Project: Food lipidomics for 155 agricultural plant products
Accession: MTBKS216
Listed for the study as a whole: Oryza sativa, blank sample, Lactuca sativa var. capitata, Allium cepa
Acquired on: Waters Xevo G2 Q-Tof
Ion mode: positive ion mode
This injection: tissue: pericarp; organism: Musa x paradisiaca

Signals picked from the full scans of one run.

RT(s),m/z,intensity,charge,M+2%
586,1354.1787,2.8e2,-,-
587,1307.2637,1.0e3,-,-
587,1306.2293,5.3e2,1,-
587,758.5578,4.0e2,-,-
587,699.6777,3.8e2,-,-
587,824.7564,3.4e2,-,-
588,690.5040,1.2e3,-,-
588,711.6792,8.0e2,1,-
588,171.1485,7.2e2,-,-
588,229.1931,6.9e2,-,-
588,1049.9924,6.5e2,-,-
588,718.5269,3.1e2,-,-
588,1306.2877,3.0e2,-,-
589,129.1006,6.3e2,-,-
589,695.4668,6.3e2,-,-
589,688.4887,5.3e2,1,-
589,125.1052,4.3e2,-,-
590,748.6992,1.3e3,-,-
590,944.8687,1.2e3,1,-
590,970.9079,4.2e2,-,-
590,739.7190,3.7e2,-,-
590,1308.2498,3.5e2,-,-
590,1355.2792,2.7e2,-,-
591,748.6824,1.1e3,-,-
591,1380.2669,7.4e2,-,-
591,1401.3123,3.5e2,-,-
591,852.7816,1.3e3,-,-
591,400.4160,9.8e2,-,-
591,678.6929,4.7e2,-,-
591,139.1246,4.6e2,-,-
591,1040.0050,4.4e2,-,-
592,401.4116,3.9e2,-,-
592,679.7227,3.2e2,-,-
592,190.9568,9.6e2,-,-
592,392.2863,8.0e2,-,-
592,427.3833,7.1e2,-,-
592,1377.2966,5.4e2,-,-
592,724.6824,3.8e2,-,-
593,748.7089,1.0e3,1,-
593,169.1343,8.6e2,-,-
593,971.8948,7.2e2,-,-
593,737.6909,6.5e2,-,-
593,840.7807,5.4e2,-,-
593,231.2093,3.1e2,-,-
593,853.7754,9.5e2,-,-
593,1350.2984,8.7e2,-,-
593,203.1824,6.1e2,-,-
593,207.1610,3.9e2,-,-
593,720.6652,3.2e2,-,-
593,183.1491,7.7e2,-,-
593,1332.2770,5.5e2,-,-
593,300.2807,5.0e2,-,-
593,853.7915,4.5e2,-,-
593,128.1039,3.1e2,-,-
593,1357.3415,3.0e2,-,-
593,167.0392,3.0e2,-,-
593,245.2202,2.8e2,-,-
593,170.1305,1.2e3,-,-
593,167.0263,4.8e2,-,-
593,679.7017,4.2e2,-,-
593,706.6444,3.5e2,-,-
594,149.0222,1.5e3,-,-
594,1057.9761,5.3e2,-,-
594,974.8853,4.9e2,-,-
594,972.9009,3.0e2,1,-
594,846.8012,6.8e2,1,-
594,894.8524,4.5e2,-,-
594,861.8276,4.2e2,-,-
594,209.0832,3.7e2,-,-
594,899.8419,8.1e2,-,-
594,900.8469,7.9e2,1,-
595,898.8355,6.7e2,-,-
595,970.8891,4.7e2,-,-
595,155.1174,4.5e2,-,-
595,720.6808,3.6e2,-,-
595,973.8912,3.0e2,-,-
595,695.4490,2.7e2,-,-
595,934.8601,6.1e2,-,-
595,901.8440,3.9e2,-,-
595,948.6819,2.9e2,-,-
595,1439.4368,2.9e2,-,-
595,933.8697,1.5e3,-,-
595,183.1471,4.4e2,-,-
595,235.1698,3.8e2,-,-
595,613.5651,3.4e2,-,-
595,974.9133,9.1e2,-,-
595,970.8691,5.7e2,-,-
595,171.1477,4.6e2,-,-
595,900.8602,4.0e2,-,-
595,894.8340,3.4e2,-,-
595,1348.2593,2.9e2,-,-
595,824.7689,2.9e2,-,-
596,1056.9846,1.4e3,-,-
596,1058.0019,1.3e3,-,-
596,395.3517,6.9e2,-,-
596,1363.3053,5.0e2,1,-
596,139.1279,5.0e2,-,-
596,1376.3116,4.6e2,1,-
596,129.1031,4.4e2,-,-
596,679.6415,3.3e2,-,-
596,973.8704,3.3e2,-,-
596,848.8071,8.9e2,-,-
596,1392.3387,3.4e2,-,-
596,199.1691,2.9e2,-,-
597,1008.8972,1.2e3,-,-
597,1372.2761,1.1e3,1,58
597,690.5158,9.8e2,-,-
597,1374.3024,7.2e2,-,-
597,438.4147,5.4e2,-,-
597,780.7203,4.5e2,-,-
597,297.2517,4.5e2,-,-
597,1440.4409,2.7e2,-,-
597,752.7163,1.7e3,-,-
597,437.4155,9.4e2,-,-
597,427.3713,7.0e2,-,-
599,163.1459,1.6e3,-,-
599,751.6972,1.1e3,-,-
599,1410.3073,9.4e2,-,-
599,109.0997,9.1e2,-,-
599,243.2092,8.1e2,-,-
599,738.7109,6.9e2,-,-
599,190.9529,6.8e2,-,-
599,121.1000,3.5e2,-,-
599,886.8458,3.5e2,-,-
601,163.1499,1.8e3,-,-
601,299.2736,1.7e3,1,-
601,327.3031,1.6e3,-,-
601,977.9314,1.4e3,-,-
601,325.2878,1.3e3,-,-
601,135.1148,1.1e3,-,-
601,201.1627,1.1e3,-,-
601,123.1146,1.0e3,-,-
601,259.2419,9.9e2,-,-
601,751.7082,9.3e2,-,-
601,175.1476,9.3e2,-,-
601,311.2723,7.3e2,-,-
601,715.6439,5.5e2,-,-
601,165.1660,3.6e2,-,-
601,273.2601,3.4e2,-,-
601,297.2482,3.0e2,-,-
602,996.8979,1.7e3,-,-
602,245.2256,1.3e3,-,-
602,257.2255,1.1e3,-,-
602,135.1181,9.7e2,-,-
602,339.3030,8.9e2,-,-
602,193.1913,8.4e2,-,-
602,190.9602,8.0e2,-,-
602,866.8029,7.7e2,-,-
602,233.2249,7.0e2,-,-
602,123.1183,6.2e2,-,-
602,147.9356,5.9e2,-,-
602,206.1962,5.9e2,-,-
602,209.0839,5.0e2,-,-
602,137.1342,4.5e2,-,-
602,715.6115,3.3e2,-,-
602,822.7553,2.8e2,-,-
604,1408.2770,1.6e3,-,-
604,1407.3769,8.7e2,-,-
604,301.2156,6.3e2,-,-
604,575.5019,3.5e2,-,-
604,736.7002,3.1e2,-,-
604,283.2335,3.1e2,-,-
606,424.4087,4.2e2,-,-
606,712.4926,3.2e2,-,-
607,149.0245,8.5e2,-,-
607,714.5087,4.6e2,-,-
607,910.8469,4.1e2,-,-
608,790.6919,5.8e2,-,-
608,688.4891,5.2e2,-,-
609,791.6731,6.2e2,-,-
609,976.9103,2.9e2,-,-
609,170.1299,1.1e3,-,-
609,947.8809,9.3e2,-,-
609,752.7045,7.0e2,-,-
609,414.4259,5.7e2,-,-
609,177.1669,4.8e2,-,-
609,419.3173,4.5e2,-,-
609,251.1885,3.3e2,-,-
610,946.9007,8.1e2,-,-
610,692.7208,3.8e2,-,-
610,198.1578,3.1e2,-,-
610,1390.3100,5.9e2,-,-
610,790.6625,5.6e2,-,-
610,1377.3304,4.4e2,-,-
610,128.1066,3.9e2,-,-
610,909.8828,3.2e2,-,-
611,1400.3529,9.3e2,-,-
611,1391.3414,8.7e2,1,-
611,1418.3875,8.3e2,-,-
611,908.8618,6.7e2,-,-
611,139.1234,3.7e2,-,-
611,796.7686,3.7e2,-,-
611,753.7261,3.2e2,-,-
612,1401.3503,1.5e3,-,-
612,1374.3065,4.4e2,-,-
612,707.6509,3.3e2,-,-
612,766.7357,1.6e3,-,-
612,1401.3080,8.3e2,-,-
612,151.1233,4.5e2,-,-
612,853.8451,4.4e2,-,-
612,175.1433,4.1e2,-,-
612,1391.2688,2.9e2,-,-
613,395.3705,9.7e2,-,-
613,696.6528,4.2e2,-,-
613,1022.9182,4.1e2,-,-
613,229.1944,3.5e2,-,-
613,206.2021,3.4e2,-,-
614,1436.3298,1.4e3,-,-
614,297.2581,1.1e3,-,-
614,135.1168,6.9e2,-,-
614,279.1594,5.9e2,-,-
614,183.1480,4.6e2,-,-
614,137.1328,4.2e2,-,-
614,794.7852,4.1e2,-,-
614,1439.3267,4.1e2,-,-
614,314.2960,3.2e2,-,-
614,753.7399,3.2e2,-,-
614,147.1198,3.0e2,-,-
614,245.2247,1.7e3,-,-
614,991.9482,1.6e3,1,32
614,177.1639,1.5e3,-,-
614,285.2573,1.1e3,-,-
614,341.3179,6.0e2,-,-
614,729.6463,4.5e2,-,-
616,339.3044,1.3e3,1,-
616,300.2791,1.0e3,-,-
616,188.9577,9.9e2,-,-
616,367.3369,6.8e2,-,-
616,220.2133,4.8e2,-,-
616,767.7570,4.4e2,-,-
616,286.2630,4.2e2,-,-
616,109.1013,4.1e2,-,-
616,301.2185,3.0e2,-,-
616,133.1024,2.8e2,-,-
617,1010.9066,1.2e3,-,-
617,1435.4046,8.5e2,-,-
617,392.2837,5.3e2,-,-
617,123.1162,5.3e2,-,-
617,218.2011,5.0e2,-,-
617,691.5078,4.3e2,-,-
617,121.1008,3.7e2,-,-
617,1473.4194,3.4e2,-,-
617,396.3638,3.2e2,-,-
617,207.1638,2.9e2,-,-
618,765.7248,1.4e3,-,-
618,149.1351,7.3e2,-,-
618,259.2455,6.0e2,-,-
618,1011.9248,5.1e2,1,-
618,810.7595,4.6e2,-,-
618,575.4988,4.2e2,-,-
618,206.1967,3.3e2,-,-
619,1438.3208,9.7e2,-,-
619,1437.3588,8.8e2,-,-
619,271.2405,7.6e2,-,-
619,167.0348,6.6e2,-,-
619,246.2345,4.1e2,-,-
619,187.1490,3.9e2,-,-
619,354.3292,2.7e2,-,-
620,171.1495,5.9e2,-,-
620,111.0930,4.7e2,-,-
620,692.5267,3.4e2,-,-
621,327.3040,4.4e2,-,-
621,353.3260,4.0e2,-,-
621,998.8989,9.1e2,-,-
621,765.7117,8.9e2,-,-
621,972.8987,7.1e2,-,-
621,714.4978,4.7e2,-,-
621,667.7267,3.4e2,-,-
621,450.3674,3.3e2,-,-
622,423.3469,6.6e2,-,-
622,175.1455,4.7e2,-,-
622,1374.3975,4.4e2,-,-
622,767.7431,4.2e2,-,-
622,279.1666,4.0e2,-,-
622,198.1615,3.8e2,-,-
622,1000.9246,3.4e2,-,-
622,257.2277,3.1e2,-,-
623,427.3771,5.6e2,-,-
623,991.9306,5.2e2,-,-
623,183.1515,4.2e2,-,-
623,1002.9165,4.2e2,-,-
623,111.0892,3.9e2,-,-
623,923.8704,3.2e2,-,-
623,209.0790,3.0e2,-,-
623,171.1539,2.9e2,-,-
623,688.4863,5.5e2,-,-
623,129.1063,5.1e2,-,-
623,726.6963,3.9e2,-,-
624,1388.3099,6.8e2,-,-
624,135.1149,5.6e2,-,-
624,163.1425,4.1e2,-,-
624,961.9003,1.7e3,1,-
624,1405.3456,9.7e2,-,-
624,926.8987,4.0e2,-,-
625,690.5085,6.8e2,-,-
625,410.3843,5.5e2,-,-
625,718.5423,4.4e2,-,-
625,927.8743,3.7e2,-,-
626,698.6758,8.7e2,-,-
626,767.7235,5.4e2,-,-
626,1406.2909,3.5e2,-,-
626,1389.3173,7.1e2,-,-
626,922.8733,5.8e2,-,-
626,987.9318,2.8e2,-,-
626,965.8659,2.8e2,-,-
627,171.1374,6.6e2,-,-
627,1036.9244,4.5e2,-,-
627,217.1961,3.7e2,-,-
627,886.8387,1.3e3,1,-
627,739.7032,3.9e2,-,-
628,183.1473,8.0e2,-,-
628,949.8913,2.9e2,-,-
628,887.8160,9.1e2,-,-
628,725.7131,6.9e2,-,-
628,766.7442,3.8e2,-,-
628,1432.3898,7.6e2,-,-
628,888.8527,3.2e2,-,-
628,190.9577,1.1e3,-,-
628,149.9337,1.0e3,-,-
628,299.2739,5.3e2,-,-
629,398.3853,1.1e3,-,-
629,695.4593,4.0e2,-,-
629,1380.3277,3.5e2,-,-
629,874.8314,3.2e2,-,-
629,409.3818,1.5e3,-,-
629,1406.3719,1.2e3,-,-
629,142.1191,5.4e2,-,-
629,740.7156,4.3e2,-,-
629,1389.3401,4.0e2,-,-
629,1405.3652,3.1e2,-,-
629,169.1370,8.1e2,-,-
629,167.0364,7.2e2,-,-
629,688.4949,6.8e2,-,-
629,125.1061,6.7e2,-,-
629,129.1013,5.1e2,-,-
629,428.3798,3.4e2,-,-
629,114.0933,3.0e2,-,-
629,427.3822,7.4e2,-,-
629,699.6779,6.4e2,-,-
629,1416.3414,4.9e2,-,-
629,864.7668,3.0e2,-,-
630,190.9608,1.2e3,-,-
630,171.1488,7.2e2,-,-
630,392.2800,5.9e2,-,-
630,279.1613,4.5e2,-,-
630,796.7395,4.0e2,-,-
630,156.1390,2.8e2,-,-
630,149.0244,9.2e2,-,-
630,392.2936,7.3e2,-,-
630,724.6799,4.2e2,-,-
630,251.1277,3.2e2,-,-
630,111.0904,2.8e2,-,-
630,714.4960,7.5e2,-,-
630,1391.3480,5.7e2,-,-
630,1406.3531,4.8e2,-,-
630,948.8742,4.7e2,-,-
631,170.1292,1.3e3,-,-
631,698.6860,4.7e2,-,-
631,698.6738,6.1e2,-,-
631,724.7099,4.2e2,-,-
631,1025.9224,2.8e2,-,-
631,690.5007,8.8e2,-,-
631,922.8639,5.9e2,-,-
632,219.1775,4.4e2,-,-
632,151.1237,7.4e2,-,-
632,990.9245,5.7e2,-,-
632,139.1275,5.3e2,-,-
632,967.8735,3.4e2,-,-
632,886.8513,2.8e2,-,-
633,987.9111,9.8e2,-,-
633,183.1483,3.7e2,-,-
633,171.1470,4.6e2,-,-
633,1024.9242,3.4e2,-,-
633,309.2193,3.2e2,-,-
633,423.4035,1.7e3,-,-
633,125.1082,5.6e2,-,-
633,279.1598,5.2e2,-,-
633,203.1799,4.9e2,-,-
633,111.0940,4.3e2,-,-
634,968.9047,9.3e2,-,-
634,1128.0873,6.3e2,-,-
634,183.1526,5.4e2,-,-
634,1167.0899,4.5e2,-,-
634,1214.9323,3.0e2,-,-
634,169.1335,8.5e2,-,-
634,1128.0285,3.6e2,-,-
634,199.1695,3.1e2,-,-
634,128.1067,8.6e2,-,-
634,111.0898,5.3e2,-,-
634,949.8922,3.8e2,-,-
634,1458.3444,2.8e2,-,-
635,301.2177,6.8e2,-,-
635,199.1753,4.0e2,-,-
635,1215.9294,6.6e2,-,-
635,986.8796,6.4e2,-,-
635,1013.9141,3.9e2,-,-
635,894.8555,2.7e2,-,-
635,986.9130,1.1e3,-,-
635,1213.9394,5.0e2,-,-
636,948.8926,3.5e2,-,-
